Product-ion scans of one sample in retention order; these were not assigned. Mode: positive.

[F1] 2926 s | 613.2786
557.332 999
596.271 582
556.359 331
595.579 245
239.161 186
339.954 168
358.055 106
501.276 90
357.122 82
356.124 69

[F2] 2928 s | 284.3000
267.257 999
249.243 632
266.230 605
248.264 209
158.143 89
151.147 63
256.294 42
178.051 40
182.226 40
157.082 37

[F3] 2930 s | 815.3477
195.038 999
116.969 298
184.075 173
219.176 39

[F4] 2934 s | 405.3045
387.438 999
247.047 626
149.007 564
275.216 537
289.273 523
261.173 452
127.098 324
141.151 205
293.222 160
279.242 150

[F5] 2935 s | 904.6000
605.698 999
604.649 560
603.617 548
887.879 509
847.017 319
631.734 200
886.372 184
606.723 152
633.845 148
531.677 145

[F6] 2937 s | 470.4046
452.409 999
453.481 676
414.223 588
461.770 449
425.477 423
344.300 243
435.263 216
464.079 171
409.363 151
462.389 115

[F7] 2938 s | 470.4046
453.416 999
452.397 726
413.204 470
407.451 364
336.292 263
434.161 248
414.238 223
462.129 214
251.137 195
362.199 175

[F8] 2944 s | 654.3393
637.408 999
447.206 129
448.261 107
636.437 43
391.164 35
638.285 32
599.229 32
623.455 27
392.218 26
598.329 23

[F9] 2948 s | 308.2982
290.293 999
291.268 487
248.185 313
273.330 245
212.141 169
280.091 155
253.158 110
250.230 107
186.179 105
254.298 102

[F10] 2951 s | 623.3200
434.187 999
433.196 686
567.322 502
417.155 411
566.337 332
510.275 267
435.215 254
511.282 185
378.140 124
377.139 105

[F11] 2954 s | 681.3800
622.400 999
621.530 188
646.495 123
663.328 74
623.499 55
672.925 53
664.650 45
195.033 40
628.429 36
616.450 35

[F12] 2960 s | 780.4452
674.466 999
762.545 748
509.507 697
184.030 385
721.509 305
535.581 298
639.614 246
521.599 208
763.641 160
537.701 141

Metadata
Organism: Mus musculus
Acquired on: LTQ Orbitrap Velos
Preparation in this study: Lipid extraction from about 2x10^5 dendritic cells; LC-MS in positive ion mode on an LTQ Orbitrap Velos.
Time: 8 h
Treatment: mock inoculum
Method: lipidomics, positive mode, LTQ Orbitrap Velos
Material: dendritic cells
Study: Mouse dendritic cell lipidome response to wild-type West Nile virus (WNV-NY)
